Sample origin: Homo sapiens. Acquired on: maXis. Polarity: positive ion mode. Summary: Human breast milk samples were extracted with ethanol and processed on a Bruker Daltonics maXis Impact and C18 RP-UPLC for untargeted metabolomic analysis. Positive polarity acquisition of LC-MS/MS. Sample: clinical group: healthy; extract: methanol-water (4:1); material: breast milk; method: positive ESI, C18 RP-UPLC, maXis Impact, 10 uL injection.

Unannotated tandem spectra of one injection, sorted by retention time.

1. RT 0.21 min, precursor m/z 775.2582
# mass/charge	Abund
138.055	273
168.063	283
186.078	296
204.087	999
321.062	100
362.085	195
364.084	90
366.138	490
404.090	106
435.133	270
458.140	136
464.107	115
489.086	90
539.668	98
548.170	101
556.167	248
609.134	131
610.165	103
626.155	334
627.183	92
629.197	656
629.703	417
630.204	189
702.227	713
702.731	376
703.234	148
746.219	98
772.227	220

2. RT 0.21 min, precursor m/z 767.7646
# mass/charge	Abund
138.054	75
168.063	84
186.079	55
204.087	161
261.030	115
264.078	57
279.039	366
321.049	488
345.100	132
354.107	505
355.108	131
366.142	61
393.071	100
427.076	493
427.138	272
428.082	62
428.138	79
483.103	999
484.107	172
587.165	50
603.146	299
604.145	73
610.174	44

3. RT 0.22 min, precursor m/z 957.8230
# mass/charge	Abund
126.066	186
148.059	198
163.056	311
184.073	557
186.073	495
204.085	671
273.089	184
275.088	554
276.086	405
354.100	179
365.106	196
366.136	360
368.121	186
370.083	427
374.113	309
381.079	770
386.095	544
397.038	285
439.136	176
443.118	444
446.115	418
446.143	696
447.129	999
512.138	181
587.165	442
617.695	626
618.198	436
949.838	207

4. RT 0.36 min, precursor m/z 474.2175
# mass/charge	Abund
86.097	333
132.075	41
132.101	999
133.103	104
145.049	91
163.059	88

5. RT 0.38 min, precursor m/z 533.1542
# mass/charge	Abund
170.034	42
182.034	234
191.037	342
200.043	241
242.054	57
261.028	92
263.060	335
272.064	462
279.038	98
281.072	240
321.048	163
323.080	40
332.086	43
344.086	126
353.091	500
362.096	999
363.094	70
381.068	62

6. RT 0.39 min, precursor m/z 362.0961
# mass/charge	Abund
85.029	209
97.028	285
119.019	166
127.037	380
140.021	148
143.017	195
145.048	394
152.023	177
158.996	274
161.026	154
170.033	141
170.995	296
177.007	141
179.022	179
182.031	840
189.005	335
191.038	796
195.016	140
200.044	463
201.006	373
207.018	183
219.017	558
237.030	194
261.027	855
272.065	249
279.039	999
305.085	161
321.047	310

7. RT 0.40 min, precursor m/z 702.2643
# mass/charge	Abund
145.049	158
163.059	482
272.064	89
281.070	60
325.113	166
343.123	53
353.090	141
362.096	999
363.098	63
365.105	102

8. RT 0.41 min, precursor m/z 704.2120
# mass/charge	Abund
145.049	43
163.060	154
272.065	44
325.112	58
353.092	66
362.096	410
365.104	999
366.110	65

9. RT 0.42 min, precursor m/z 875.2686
# mass/charge	Abund
362.096	999
363.098	85
533.154	125
533.656	41

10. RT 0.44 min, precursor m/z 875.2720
# mass/charge	Abund
362.097	999
363.098	66
533.154	131
533.657	52

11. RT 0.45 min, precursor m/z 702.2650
# mass/charge	Abund
145.050	122
163.060	388
263.060	43
272.065	86
281.070	66
325.113	152
343.123	59
344.083	44
353.091	124
362.096	999
363.099	78
365.106	97

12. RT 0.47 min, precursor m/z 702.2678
# mass/charge	Abund
145.049	152
163.060	384
263.060	45
272.065	88
281.070	62
325.112	131
343.124	43
353.091	189
362.097	999
363.100	64
365.105	111

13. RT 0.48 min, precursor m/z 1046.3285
# mass/charge	Abund
163.059	51
343.122	57
362.097	999
363.098	92
365.105	102
533.154	454
533.657	218
534.155	55

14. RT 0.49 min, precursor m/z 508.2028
# mass/charge	Abund
120.081	999
121.081	76
149.060	94
163.058	47
166.086	742
167.091	52
365.104	115

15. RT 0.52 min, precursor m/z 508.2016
# mass/charge	Abund
120.081	999
121.085	106
138.055	40
149.058	101
166.086	627
167.090	77
365.108	190

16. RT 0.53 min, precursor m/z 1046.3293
# mass/charge	Abund
362.097	999
363.099	113
365.107	143
533.153	428
533.658	148
534.157	62

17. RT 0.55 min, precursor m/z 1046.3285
# mass/charge	Abund
325.112	47
362.097	999
363.100	82
365.105	116
533.156	340
533.657	155

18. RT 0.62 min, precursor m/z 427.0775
# mass/charge	Abund
98.975	66
143.003	51
170.999	194
177.004	95
189.008	182
195.014	54
200.040	57
201.005	62
213.006	51
219.017	97
237.028	101
261.028	496
262.030	106
262.978	41
277.900	40
279.039	999
280.041	88

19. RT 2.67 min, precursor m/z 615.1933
# mass/charge	Abund
189.001	49
301.074	110
335.054	41
337.104	999
338.108	234
365.888	44
373.978	44
418.414	45
462.992	51
484.015	41

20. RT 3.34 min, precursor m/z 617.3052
# mass/charge	Abund
129.100	283
173.152	221
183.150	479
197.036	241
272.134	238
337.092	241
353.084	280
360.907	241
364.140	271
369.157	280
371.048	302
380.162	215
380.691	291
390.937	283
392.998	277
394.866	232
395.998	246
396.985	238
409.114	266
415.977	364
455.970	218
455.997	367
470.313	241
477.982	473
488.891	280
539.998	999
556.924	224
588.032	243

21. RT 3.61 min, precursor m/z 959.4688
# mass/charge	Abund
183.148	234
185.164	44
189.123	95
211.142	248
286.176	999
287.179	233
385.246	70
858.894	41
863.165	46

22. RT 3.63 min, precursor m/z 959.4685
# mass/charge	Abund
183.148	180
211.146	198
212.147	66
286.177	999
287.183	199
385.242	105
762.844	75
858.401	48
858.666	43

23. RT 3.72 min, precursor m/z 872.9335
# mass/charge	Abund
86.097	80
114.093	40
129.097	83
157.133	384
172.111	60
183.150	258
184.154	73
189.125	92
211.144	222
212.142	88
226.080	58
227.068	80
244.094	102
286.176	999
287.180	101
288.176	46
302.189	48
357.169	44
392.150	46
409.152	41
521.773	51
733.367	41
842.438	41
844.336	44

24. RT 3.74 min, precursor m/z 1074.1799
# mass/charge	Abund
153.062	63
158.962	89
183.148	237
187.114	66
211.143	477
284.166	99
286.176	999
287.182	119
302.165	77
337.132	67
385.248	141
431.199	80
641.896	62
656.258	63
733.125	61
775.005	91
776.677	68
846.059	61
884.606	89
894.900	79
902.739	127
903.594	62
908.715	83
939.757	111
941.421	64
978.801	120
979.115	149
979.438	130

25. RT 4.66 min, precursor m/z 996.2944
# mass/charge	Abund
115.087	194
136.075	221
169.095	227
183.150	596
198.124	253
211.144	485
217.130	202
226.120	999
227.110	163
233.126	208
245.127	249
268.164	464
340.164	182
340.181	237
367.239	191
410.239	377
453.246	257
465.208	147
473.242	238
480.317	153
566.322	277
677.388	211
678.402	142
683.382	139
712.406	134
776.464	187
816.631	215
817.135	265

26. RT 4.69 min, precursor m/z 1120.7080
# mass/charge	Abund
169.097	326
183.148	681
211.143	298
217.134	273
226.118	999
233.127	286
245.128	322
248.162	272
268.163	716
282.180	532
318.145	464
340.162	667
344.199	272
367.232	494
410.238	756
437.219	318
453.246	497
465.212	323
473.235	751
480.315	271
515.766	259
566.331	405
578.293	403
683.376	293
776.462	306
889.546	306
975.565	261
1037.545	292

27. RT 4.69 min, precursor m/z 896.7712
# mass/charge	Abund
84.047	144
120.081	261
136.077	263
169.095	286
183.148	603
198.125	288
211.145	233
217.133	398
226.118	999
227.106	350
233.129	260
245.131	215
261.123	254
268.171	318
318.148	223
340.164	272
344.193	212
367.230	293
410.243	187
436.219	234
453.243	208
465.212	173
473.233	303
480.329	176
578.308	231
816.382	175
816.626	228
889.542	188

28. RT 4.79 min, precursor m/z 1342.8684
# mass/charge	Abund
183.146	370
211.142	652
226.121	715
240.173	402
261.123	405
268.166	452
318.145	621
340.159	999
367.235	665
410.236	915
411.240	517
437.222	534
453.243	588
465.210	521
473.237	408
566.335	747
578.296	718
584.307	736
584.805	435
621.869	406
671.400	396
682.366	472
682.873	401
727.943	383
776.464	382
889.549	551
1167.615	581
1169.607	401

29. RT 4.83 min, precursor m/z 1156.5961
# mass/charge	Abund
120.081	228
183.147	470
198.124	171
209.089	177
211.144	351
217.133	403
226.118	999
233.125	299
244.165	242
245.131	226
261.122	243
268.164	255
340.158	293
340.194	183
344.194	194
367.235	256
410.243	203
436.249	271
453.249	217
454.245	187
473.241	342
578.296	170
584.307	263
584.806	250
600.270	165
636.305	172
677.391	175
942.496	236

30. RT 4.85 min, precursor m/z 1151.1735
# mass/charge	Abund
136.076	336
183.148	482
198.121	211
211.144	461
226.118	999
244.166	209
245.130	279
261.125	208
268.165	439
318.144	185
324.228	197
340.164	247
344.198	166
367.236	256
410.240	511
411.244	164
453.248	302
465.210	197
473.242	371
566.327	258
578.296	408
584.312	333
584.806	359
677.397	239
682.368	190
683.379	203
776.462	240
889.547	264

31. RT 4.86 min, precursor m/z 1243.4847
# mass/charge	Abund
169.097	593
183.146	460
211.145	615
226.119	891
233.129	474
244.167	480
261.123	387
268.167	616
282.179	394
318.144	674
340.162	721
367.231	672
410.244	868
437.221	641
453.246	710
465.215	531
473.236	732
480.320	460
566.330	647
584.309	999
682.361	618
683.369	396
776.469	578
889.542	542
942.498	482
1127.542	392
1167.602	583
1168.612	694

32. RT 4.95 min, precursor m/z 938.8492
# mass/charge	Abund
101.072	122
110.071	192
115.088	182
169.136	137
183.149	435
198.121	124
200.139	201
211.143	398
212.140	182
226.117	999
227.122	150
228.132	148
323.170	175
325.190	191
327.167	153
354.179	244
396.223	216
397.220	125
436.255	162
453.243	138
454.241	154
507.220	209
511.291	178
598.302	165
624.367	198
625.370	215
697.376	136
729.410	144

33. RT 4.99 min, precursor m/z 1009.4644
# mass/charge	Abund
169.135	153
183.148	532
197.130	175
198.121	245
211.143	413
226.118	999
226.152	144
227.119	121
243.145	118
282.179	117
323.171	399
324.225	119
325.186	130
327.165	213
339.204	168
354.175	253
388.163	127
408.264	124
436.253	227
453.241	167
470.245	221
507.224	138
511.290	205
598.302	182
624.369	313
640.367	185
640.885	118
862.475	159

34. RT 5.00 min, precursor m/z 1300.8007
# mass/charge	Abund
183.150	341
198.123	218
211.145	287
217.136	139
226.118	999
268.168	183
280.162	121
323.176	170
325.188	137
339.205	127
366.136	201
367.229	122
410.244	233
425.243	117
436.254	275
437.255	155
453.250	189
470.243	125
480.321	150
511.290	265
512.286	169
566.327	145
578.277	137
598.307	253
624.366	216
625.363	125
697.368	156
1143.669	122

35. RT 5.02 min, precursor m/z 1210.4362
# mass/charge	Abund
183.148	571
198.121	198
211.146	349
226.119	999
227.123	149
245.127	206
268.167	352
282.184	147
318.143	161
323.170	271
327.167	187
339.206	198
340.161	132
354.174	215
367.234	138
408.259	155
410.246	141
425.260	140
436.255	347
453.244	320
470.247	142
480.318	131
511.284	297
550.304	160
598.301	140
624.368	236
1059.617	157
1143.657	171

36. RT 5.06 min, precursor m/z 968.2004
# mass/charge	Abund
169.133	142
183.148	401
184.153	133
197.126	114
198.122	348
211.143	510
212.139	144
217.132	185
226.117	999
226.153	245
230.109	117
245.127	139
252.108	126
323.175	217
325.191	116
327.171	128
339.203	209
354.180	139
410.236	142
436.255	145
440.249	181
453.245	237
470.242	137
511.283	160
572.330	115
598.299	127
624.369	229
697.369	122

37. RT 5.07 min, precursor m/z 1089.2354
# mass/charge	Abund
129.102	128
136.077	150
169.100	142
183.149	427
211.143	480
226.118	999
227.111	155
245.130	170
268.168	182
282.182	192
309.153	138
323.171	212
339.205	160
340.161	129
354.173	199
408.258	150
410.241	198
422.239	134
436.252	355
437.265	127
453.244	124
465.211	145
473.235	160
480.318	213
566.332	175
578.291	143
624.375	148
677.388	152

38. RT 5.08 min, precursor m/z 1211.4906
# mass/charge	Abund
110.072	261
169.095	203
169.131	336
183.148	728
198.129	302
211.142	377
217.135	292
226.120	999
233.127	257
240.133	195
268.165	301
319.143	197
323.173	314
327.173	223
341.165	185
344.194	211
367.230	222
410.243	383
422.239	233
426.236	235
436.254	333
473.237	302
480.320	320
566.325	202
624.375	305
1059.626	382
1143.643	239
1144.649	319

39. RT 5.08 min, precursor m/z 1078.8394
# mass/charge	Abund
110.068	250
129.101	224
159.090	192
169.137	178
183.149	362
198.123	269
211.144	490
212.142	155
217.134	233
226.118	999
226.157	156
323.173	275
354.177	198
397.224	148
436.254	450
452.286	184
453.241	158
465.213	156
484.788	305
511.296	142
598.311	151
624.372	172
640.371	299
697.370	151
729.405	212
753.437	217
862.472	183
881.522	152

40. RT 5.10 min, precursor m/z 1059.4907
# mass/charge	Abund
101.070	167
115.086	207
129.102	109
169.132	124
183.147	316
198.124	266
211.143	326
226.118	999
226.152	180
245.129	143
257.130	122
261.123	111
305.159	113
323.173	317
326.183	123
327.177	127
354.179	208
410.244	147
436.254	215
437.260	115
440.240	122
453.242	116
470.243	131
511.286	166
566.325	170
598.316	172
624.371	144
776.463	142

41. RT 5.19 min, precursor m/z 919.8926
# mass/charge	Abund
169.134	189
183.148	497
198.127	178
211.143	431
212.142	140
217.133	166
226.118	999
227.124	138
245.127	128
268.129	129
294.180	127
309.158	117
323.172	253
325.187	120
326.185	114
327.166	115
339.206	188
354.176	260
436.252	179
453.247	128
507.221	128
511.285	122
598.303	158
624.367	186
640.383	161
663.417	120
697.366	113
753.444	119

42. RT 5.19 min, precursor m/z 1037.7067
# mass/charge	Abund
115.085	139
169.132	215
183.147	671
198.126	144
211.142	473
217.134	181
226.117	999
227.115	202
245.126	287
268.166	252
286.138	207
309.156	214
323.172	217
327.168	180
344.193	140
354.179	134
356.188	149
410.241	206
415.241	139
436.260	255
448.229	183
453.247	134
454.262	140
511.298	152
624.369	308
816.881	241
889.553	154
946.533	209

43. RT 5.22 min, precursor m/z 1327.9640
# mass/charge	Abund
169.131	189
211.141	472
226.118	999
268.135	316
286.139	499
323.177	194
325.190	187
327.165	286
339.201	290
340.161	185
354.175	282
372.234	214
381.213	408
399.224	322
408.259	255
436.250	639
440.254	175
453.246	235
511.287	221
538.325	179
598.306	218
624.366	317
697.374	248
845.412	180
910.147	200
1060.593	340
1143.656	221
1144.652	173

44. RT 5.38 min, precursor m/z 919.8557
# mass/charge	Abund
110.073	282
129.104	167
136.077	200
169.132	155
183.148	513
198.125	377
199.105	277
211.144	382
212.143	177
217.131	173
226.120	999
226.158	203
227.115	265
323.170	340
325.191	184
327.168	190
388.162	163
410.236	148
436.259	250
453.254	308
470.243	163
511.293	211
552.318	230
583.828	270
624.370	219
640.874	239
697.370	151
753.440	221

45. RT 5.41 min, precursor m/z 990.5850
# mass/charge	Abund
115.086	118
171.112	130
183.149	531
197.129	117
211.147	295
226.119	999
226.161	127
242.147	157
243.147	109
280.162	136
323.171	236
325.183	109
327.169	182
339.204	147
354.176	219
436.260	168
448.232	116
453.244	148
511.287	177
532.316	117
572.323	123
624.377	228
640.369	127
697.367	121
698.385	139
862.477	122
863.482	126
881.559	120

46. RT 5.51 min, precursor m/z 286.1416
# mass/charge	Abund
109.101	54
115.055	199
116.078	41
135.045	213
136.044	43
142.944	45
143.050	210
145.063	69
147.029	46
150.002	41
168.980	54
171.043	124
173.058	184
174.058	42
179.998	45
189.056	62
198.985	59
201.053	999
202.066	88
203.065	76
204.986	55
212.011	56
213.047	43
232.987	53
237.098	43
246.003	69
266.913	45
286.141	78

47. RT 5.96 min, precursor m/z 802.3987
# mass/charge	Abund
122.060	88
152.069	268
170.083	65
180.064	77
188.096	130
211.162	80
220.031	118
294.076	192
337.272	999
338.273	311
350.143	97
411.234	73
517.864	82
538.288	123
539.298	66
556.299	746
557.307	315
568.302	139
570.945	66
586.311	153
586.359	70
587.324	137
670.992	77
674.878	89
756.989	66
766.381	76
777.745	74
802.395	88

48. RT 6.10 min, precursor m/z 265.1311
# mass/charge	Abund
146.995	31
211.102	151
229.110	206
230.115	42
247.122	586
248.127	84
265.131	999

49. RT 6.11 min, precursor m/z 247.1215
# mass/charge	Abund
107.087	67
110.118	72
138.989	62
153.021	65
189.121	86
211.100	350
212.105	76
229.108	339
230.119	145
245.107	66
247.121	999

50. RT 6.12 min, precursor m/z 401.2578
# mass/charge	Abund
211.102	118
229.109	149
247.121	393
248.125	45
249.152	94
265.132	999
266.134	134
283.142	81

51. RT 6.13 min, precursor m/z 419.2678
# mass/charge	Abund
211.101	94
229.113	161
247.121	609
248.126	58
265.132	999
266.135	105
283.145	104
